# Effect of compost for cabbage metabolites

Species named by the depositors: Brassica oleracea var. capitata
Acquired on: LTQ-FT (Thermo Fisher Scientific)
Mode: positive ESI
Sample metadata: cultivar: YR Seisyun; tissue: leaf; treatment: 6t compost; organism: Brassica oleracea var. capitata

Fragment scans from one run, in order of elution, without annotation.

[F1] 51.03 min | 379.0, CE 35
310.0 / 31
311.0 / 100

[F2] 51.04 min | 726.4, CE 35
335.4 / 17
361.2 / 22
366.5 / 22
448.1 / 24
469.7 / 25
471.2 / 17
501.5 / 21
502.5 / 17
524.7 / 35
527.2 / 16
579.2 / 25
610.1 / 17
611.9 / 27
613.2 / 100
614.6 / 32
615.6 / 20
628.4 / 17
631.5 / 26
663.7 / 21
697.0 / 22
707.6 / 78
708.6 / 87

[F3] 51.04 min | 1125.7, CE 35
864.5 / 2
995.7 / 6
996.6 / 7
1038.6 / 4
1039.6 / 4
1066.6 / 100
1067.7 / 90
1096.7 / 4
1097.7 / 3
1106.7 / 22
1107.6 / 24

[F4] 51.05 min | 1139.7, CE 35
1010.5 / 4
1053.6 / 3
1081.6 / 100
1082.5 / 3
1111.6 / 3
1121.6 / 40

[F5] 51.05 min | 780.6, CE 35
281.2 / 15
371.1 / 13
432.1 / 21
433.0 / 13
448.9 / 12
502.3 / 17
503.8 / 15
518.2 / 21
521.9 / 15
574.8 / 18
595.5 / 15
597.6 / 14
667.4 / 50
668.5 / 100
693.5 / 17
722.9 / 23
743.9 / 12
744.6 / 34
760.3 / 16
761.5 / 19
762.6 / 70
763.5 / 22

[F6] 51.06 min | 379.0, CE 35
310.1 / 43
311.0 / 100

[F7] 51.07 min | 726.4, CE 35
371.6 / 14
474.6 / 15
487.5 / 9
489.2 / 11
494.6 / 6
501.3 / 7
529.6 / 7
540.7 / 8
557.5 / 8
585.8 / 6
595.2 / 10
596.4 / 56
608.2 / 8
609.4 / 64
611.4 / 10
613.3 / 100
614.4 / 36
627.5 / 10
632.7 / 7
679.6 / 10
707.5 / 68
708.4 / 21

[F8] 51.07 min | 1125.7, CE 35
864.6 / 2
995.7 / 7
996.6 / 6
1038.7 / 3
1039.7 / 2
1066.0 / 18
1066.7 / 100
1067.6 / 81
1096.6 / 5
1097.6 / 4
1106.7 / 27
1107.7 / 24

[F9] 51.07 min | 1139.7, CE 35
1010.6 / 4
1053.6 / 3
1081.6 / 100
1111.7 / 3
1121.6 / 38

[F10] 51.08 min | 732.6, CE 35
452.3 / 3
453.2 / 12
454.3 / 23
519.5 / 3
520.5 / 10
521.4 / 2
540.3 / 2
547.3 / 4
549.2 / 3
552.5 / 10
569.7 / 4
570.4 / 100
593.3 / 3
611.4 / 2
612.3 / 4
620.0 / 6
620.6 / 68
653.1 / 4
690.2 / 3
700.4 / 4
714.3 / 4
715.2 / 4

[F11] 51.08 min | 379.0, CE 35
310.0 / 31
310.9 / 100

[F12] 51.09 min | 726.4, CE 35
291.3 / 20
375.6 / 19
396.3 / 18
443.4 / 15
463.6 / 17
475.7 / 12
489.9 / 12
499.3 / 33
517.6 / 16
591.5 / 27
595.1 / 15
612.4 / 49
613.3 / 100
614.4 / 20
627.7 / 50
628.4 / 21
651.4 / 16
655.6 / 17
689.5 / 15
704.4 / 40
707.6 / 78
710.8 / 12

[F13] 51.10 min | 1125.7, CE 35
865.5 / 2
995.6 / 5
996.7 / 6
1038.7 / 2
1039.6 / 4
1066.6 / 66
1067.6 / 100
1096.7 / 2
1097.6 / 4
1106.6 / 14
1107.7 / 29

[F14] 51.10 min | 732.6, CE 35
453.2 / 9
454.5 / 6
520.4 / 8
552.6 / 9
570.3 / 100
584.7 / 3
598.4 / 4
612.2 / 3
618.8 / 2
620.4 / 40
701.0 / 3
704.4 / 3
714.4 / 8

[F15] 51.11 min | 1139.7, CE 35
1010.6 / 4
1053.6 / 3
1081.5 / 100
1111.7 / 2
1121.6 / 41

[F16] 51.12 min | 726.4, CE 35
227.5 / 7
285.3 / 38
306.9 / 10
332.1 / 16
419.6 / 10
498.4 / 7
508.5 / 8
525.1 / 11
572.6 / 8
595.3 / 10
596.0 / 7
597.5 / 9
609.5 / 58
613.4 / 100
614.5 / 38
622.1 / 19
639.2 / 26
669.5 / 14
697.6 / 10
707.1 / 53
708.1 / 47
708.7 / 16

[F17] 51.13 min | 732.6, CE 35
451.7 / 3
534.6 / 2
547.2 / 3
552.5 / 5
570.4 / 100
593.2 / 3
607.2 / 2
610.9 / 3
620.5 / 27
622.4 / 3
670.9 / 3
704.3 / 2
714.5 / 3
715.2 / 7

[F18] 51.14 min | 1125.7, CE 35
864.4 / 2
995.7 / 8
996.7 / 5
1038.7 / 4
1039.7 / 3
1065.9 / 12
1066.6 / 100
1067.7 / 66
1096.6 / 4
1106.6 / 26
1107.6 / 17

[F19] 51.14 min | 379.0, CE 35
310.0 / 31
310.9 / 100

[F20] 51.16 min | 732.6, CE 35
453.4 / 3
552.5 / 7
570.4 / 100
602.0 / 2
620.4 / 25
714.5 / 5

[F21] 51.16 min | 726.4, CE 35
225.4 / 9
265.3 / 9
340.8 / 9
364.2 / 8
386.4 / 14
447.5 / 15
546.6 / 8
581.8 / 9
596.0 / 24
613.4 / 91
614.3 / 40
622.6 / 17
627.5 / 28
628.7 / 13
631.3 / 12
635.6 / 7
640.3 / 7
655.8 / 9
689.7 / 10
695.6 / 7
707.4 / 100
708.3 / 18

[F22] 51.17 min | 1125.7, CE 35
995.5 / 5
996.6 / 7
1038.7 / 2
1039.5 / 3
1066.7 / 68
1067.6 / 100
1096.8 / 2
1097.8 / 3
1106.6 / 13
1107.7 / 27

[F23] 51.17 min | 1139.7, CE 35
1010.5 / 4
1053.7 / 3
1081.6 / 100
1111.7 / 2
1121.6 / 38

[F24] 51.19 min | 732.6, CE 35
552.4 / 7
570.4 / 100
593.0 / 2
619.4 / 3
620.5 / 17
701.3 / 2
714.5 / 3
715.3 / 3

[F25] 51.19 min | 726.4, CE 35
311.4 / 13
430.4 / 12
433.5 / 10
448.4 / 15
468.2 / 10
473.4 / 23
497.5 / 19
515.4 / 30
527.5 / 14
611.3 / 23
612.4 / 43
613.5 / 100
614.3 / 17
627.7 / 38
631.4 / 20
645.9 / 38
658.4 / 16
692.0 / 18
699.9 / 19
707.5 / 38
708.4 / 32
709.5 / 23

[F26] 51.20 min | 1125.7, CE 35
864.7 / 2
995.6 / 8
996.6 / 7
1038.7 / 3
1039.7 / 5
1066.5 / 100
1067.6 / 96
1096.6 / 3
1097.7 / 5
1106.6 / 24
1107.7 / 25

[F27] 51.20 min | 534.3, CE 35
369.4 / 9
370.3 / 16
406.2 / 10
407.2 / 7
419.2 / 3
420.2 / 4
433.4 / 51
434.3 / 100
435.2 / 25
447.2 / 8
448.2 / 48
449.2 / 20
461.4 / 3
462.2 / 7
476.3 / 7
477.4 / 10
478.3 / 30
479.4 / 5
489.4 / 3
490.3 / 13
491.3 / 3
534.3 / 58

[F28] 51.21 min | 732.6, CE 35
552.4 / 9
570.4 / 100
619.3 / 3
620.5 / 11
714.4 / 3

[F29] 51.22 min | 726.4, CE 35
273.2 / 5
349.5 / 7
368.0 / 7
372.1 / 5
560.7 / 5
568.3 / 5
569.3 / 8
596.2 / 12
600.2 / 15
610.5 / 10
613.4 / 100
614.5 / 5
621.5 / 4
643.4 / 5
644.5 / 19
645.9 / 5
655.4 / 9
668.8 / 5
689.5 / 5
694.5 / 9
707.3 / 53
708.5 / 27

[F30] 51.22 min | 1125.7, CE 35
899.4 / 2
995.6 / 7
996.6 / 5
1038.6 / 4
1039.6 / 3
1065.9 / 11
1066.7 / 100
1067.6 / 71
1096.6 / 4
1097.7 / 3
1106.6 / 24
1107.7 / 18

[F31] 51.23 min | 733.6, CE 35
236.1 / 3
261.3 / 3
305.4 / 4
369.0 / 2
451.4 / 10
487.4 / 4
553.5 / 16
567.4 / 3
570.5 / 9
571.4 / 100
577.6 / 3
582.4 / 5
594.1 / 3
603.5 / 2
612.3 / 8
620.9 / 4
621.5 / 9
622.4 / 10
623.4 / 3
707.2 / 3
715.5 / 8

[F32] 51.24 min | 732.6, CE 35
552.4 / 12
570.4 / 100
619.5 / 2
620.5 / 8
714.4 / 4

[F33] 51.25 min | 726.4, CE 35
335.4 / 19
385.2 / 7
428.9 / 8
433.3 / 5
447.5 / 5
461.2 / 6
473.8 / 9
483.2 / 13
489.4 / 10
500.6 / 13
539.8 / 11
564.4 / 16
569.3 / 8
613.5 / 100
614.5 / 38
645.5 / 15
654.4 / 15
694.3 / 7
696.8 / 24
706.8 / 36
707.7 / 12
726.7 / 9

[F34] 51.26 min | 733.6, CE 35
280.5 / 2
451.6 / 3
453.4 / 4
479.6 / 3
492.7 / 3
504.2 / 3
521.2 / 4
535.7 / 4
552.4 / 5
553.4 / 18
570.5 / 27
571.5 / 100
593.6 / 3
604.4 / 3
612.3 / 4
621.6 / 17
622.3 / 5
635.4 / 3
653.3 / 3
659.2 / 2
686.0 / 3
715.3 / 6

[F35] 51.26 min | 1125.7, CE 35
864.6 / 3
865.5 / 2
995.6 / 8
996.6 / 7
1038.6 / 4
1039.6 / 4
1066.2 / 24
1066.8 / 100
1067.6 / 94
1096.6 / 5
1097.8 / 4
1106.7 / 29
1107.7 / 26

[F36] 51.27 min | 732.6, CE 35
534.4 / 2
552.5 / 8
570.4 / 100
619.5 / 2
620.4 / 6
714.5 / 3

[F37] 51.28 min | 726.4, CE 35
308.9 / 4
317.2 / 10
325.6 / 4
336.3 / 4
338.4 / 3
340.4 / 3
341.3 / 7
370.3 / 4
372.3 / 7
417.2 / 4
469.7 / 9
485.3 / 5
506.4 / 4
514.4 / 3
596.3 / 3
609.1 / 4
609.7 / 4
613.4 / 100
614.4 / 20
628.6 / 10
646.4 / 5
707.4 / 29

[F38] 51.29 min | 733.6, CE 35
294.0 / 2
396.4 / 7
437.4 / 2
451.1 / 2
481.4 / 3
521.4 / 3
552.9 / 9
553.6 / 10
570.4 / 25
571.4 / 100
612.2 / 5
621.2 / 6
622.2 / 7
623.1 / 3
635.7 / 3
645.3 / 2
653.3 / 2
681.3 / 3
701.5 / 3
702.2 / 4
706.5 / 3
715.4 / 6

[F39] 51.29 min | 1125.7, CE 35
864.5 / 3
995.6 / 6
996.7 / 7
1038.7 / 3
1039.6 / 4
1066.0 / 12
1066.7 / 86
1067.6 / 100
1096.7 / 4
1097.6 / 3
1106.6 / 22
1107.7 / 24

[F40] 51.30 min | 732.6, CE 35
552.5 / 6
570.4 / 100
620.5 / 5
714.4 / 2

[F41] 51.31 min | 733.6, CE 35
267.2 / 5
337.1 / 2
451.8 / 2
495.3 / 2
508.5 / 2
534.4 / 3
535.6 / 2
553.2 / 9
570.4 / 15
571.4 / 100
572.0 / 2
595.3 / 4
612.4 / 2
620.8 / 2
621.6 / 10
622.5 / 4
715.6 / 6

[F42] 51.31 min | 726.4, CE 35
268.3 / 6
351.1 / 6
367.5 / 3
414.6 / 17
461.4 / 22
499.3 / 6
514.9 / 30
545.3 / 15
597.3 / 9
610.4 / 9
611.3 / 6
613.5 / 100
614.5 / 22
622.3 / 10
635.3 / 8
644.2 / 8
676.0 / 8
689.3 / 8
707.0 / 37
707.7 / 23
709.0 / 6
712.4 / 7

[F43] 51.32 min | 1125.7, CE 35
995.1 / 2
995.8 / 4
996.7 / 7
1038.7 / 3
1039.6 / 3
1065.8 / 6
1066.6 / 58
1067.6 / 100
1096.8 / 3
1097.8 / 3
1106.6 / 13
1107.7 / 29

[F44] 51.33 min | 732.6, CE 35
552.4 / 10
570.4 / 100
620.5 / 4
714.4 / 2

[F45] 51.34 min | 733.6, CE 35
445.5 / 3
451.6 / 5
453.4 / 4
521.3 / 2
541.5 / 2
553.4 / 15
570.6 / 44
571.5 / 100
585.7 / 3
593.3 / 2
594.4 / 3
603.4 / 3
612.3 / 4
620.1 / 3
621.4 / 8
622.3 / 2
715.4 / 7

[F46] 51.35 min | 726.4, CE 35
212.3 / 18
287.0 / 22
319.4 / 29
351.6 / 19
361.1 / 40
372.4 / 69
412.1 / 33
414.4 / 20
418.3 / 21
531.5 / 25
535.5 / 44
580.6 / 23
608.6 / 20
609.3 / 40
612.5 / 21
613.5 / 100
614.4 / 26
627.6 / 26
631.4 / 38
668.6 / 21
707.4 / 54
708.5 / 40

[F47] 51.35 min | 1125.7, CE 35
864.5 / 2
865.5 / 2
995.6 / 8
996.7 / 7
1038.7 / 4
1039.7 / 4
1066.0 / 16
1066.6 / 91
1067.6 / 100
1096.6 / 4
1097.7 / 3
1106.7 / 22
1107.6 / 26

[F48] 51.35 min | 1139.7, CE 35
1010.6 / 3
1053.6 / 3
1081.6 / 100
1082.4 / 2
1111.6 / 3
1121.6 / 35

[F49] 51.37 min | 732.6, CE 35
552.4 / 7
570.4 / 100
619.4 / 3
620.4 / 4
714.4 / 2

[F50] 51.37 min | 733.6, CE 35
351.1 / 2
453.3 / 5
548.6 / 3
553.5 / 24
570.3 / 16
571.4 / 100
593.5 / 5
605.9 / 3
612.6 / 6
621.4 / 25
622.4 / 15
623.7 / 4
636.1 / 3
637.3 / 5
653.0 / 4
690.8 / 2
702.5 / 2
715.5 / 7
716.2 / 4

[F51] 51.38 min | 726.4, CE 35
236.4 / 18
292.3 / 15
303.2 / 21
306.2 / 17
329.3 / 24
371.4 / 25
407.6 / 15
469.1 / 18
581.2 / 14
582.7 / 51
595.7 / 28
613.5 / 100
614.7 / 44
627.7 / 58
636.5 / 28
644.3 / 22
652.5 / 28
655.4 / 18
669.7 / 35
684.7 / 47
707.5 / 80
708.6 / 27

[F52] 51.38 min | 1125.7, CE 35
995.7 / 3
996.7 / 6
1038.6 / 2
1039.6 / 4
1065.6 / 4
1066.6 / 52
1067.6 / 100
1097.7 / 5
1106.8 / 13
1107.7 / 26

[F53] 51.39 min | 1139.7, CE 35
1010.6 / 4
1053.6 / 3
1081.6 / 100
1082.6 / 2
1111.6 / 3
1121.6 / 37

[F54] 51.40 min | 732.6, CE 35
552.4 / 8
570.4 / 100
619.5 / 3
620.6 / 4

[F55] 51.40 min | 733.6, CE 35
407.3 / 2
453.5 / 3
553.5 / 16
570.4 / 18
571.4 / 100
579.4 / 3
603.0 / 3
612.1 / 8
613.1 / 2
621.5 / 15
622.3 / 6
623.3 / 3
675.8 / 4
687.4 / 2
715.3 / 11

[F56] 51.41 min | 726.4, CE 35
299.4 / 24
330.0 / 15
396.5 / 55
443.5 / 13
444.6 / 17
447.2 / 14
469.5 / 25
491.5 / 22
522.6 / 14
577.2 / 21
582.6 / 15
585.3 / 20
606.0 / 20
613.4 / 73
614.6 / 91
622.7 / 20
627.4 / 18
629.3 / 18
666.1 / 18
684.6 / 23
707.6 / 96
708.7 / 100

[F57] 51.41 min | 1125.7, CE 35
864.6 / 2
995.6 / 9
996.6 / 7
1038.7 / 4
1039.6 / 3
1066.1 / 19
1066.7 / 100
1067.6 / 95
1096.6 / 4
1097.7 / 3
1106.6 / 29
1107.7 / 24

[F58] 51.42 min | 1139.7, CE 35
1010.5 / 4
1053.6 / 4
1081.6 / 100
1111.7 / 3
1121.6 / 35

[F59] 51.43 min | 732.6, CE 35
552.4 / 9
570.4 / 100
620.5 / 5

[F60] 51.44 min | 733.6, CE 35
297.3 / 3
451.3 / 4
453.1 / 2
509.9 / 4
553.5 / 11
570.5 / 32
571.5 / 100
593.1 / 6
617.5 / 2
621.4 / 17
654.4 / 2
686.5 / 2
715.5 / 8

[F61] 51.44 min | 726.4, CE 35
251.3 / 17
293.4 / 33
386.6 / 8
400.3 / 14
410.4 / 19
463.4 / 9
469.4 / 18
512.1 / 16
515.6 / 10
524.3 / 39
582.0 / 20
609.1 / 24
613.4 / 65
614.7 / 8
627.5 / 36
640.5 / 40
643.9 / 50
654.6 / 9
655.3 / 12
683.7 / 47
707.5 / 100
708.4 / 13

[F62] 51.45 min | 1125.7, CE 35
864.5 / 3
995.7 / 6
996.7 / 7
1038.7 / 4
1039.7 / 4
1066.6 / 95
1067.6 / 100
1096.6 / 3
1097.8 / 3
1106.6 / 20
1107.7 / 26

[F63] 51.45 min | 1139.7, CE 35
1010.7 / 3
1053.6 / 3
1081.6 / 100
1111.6 / 2
1121.6 / 39
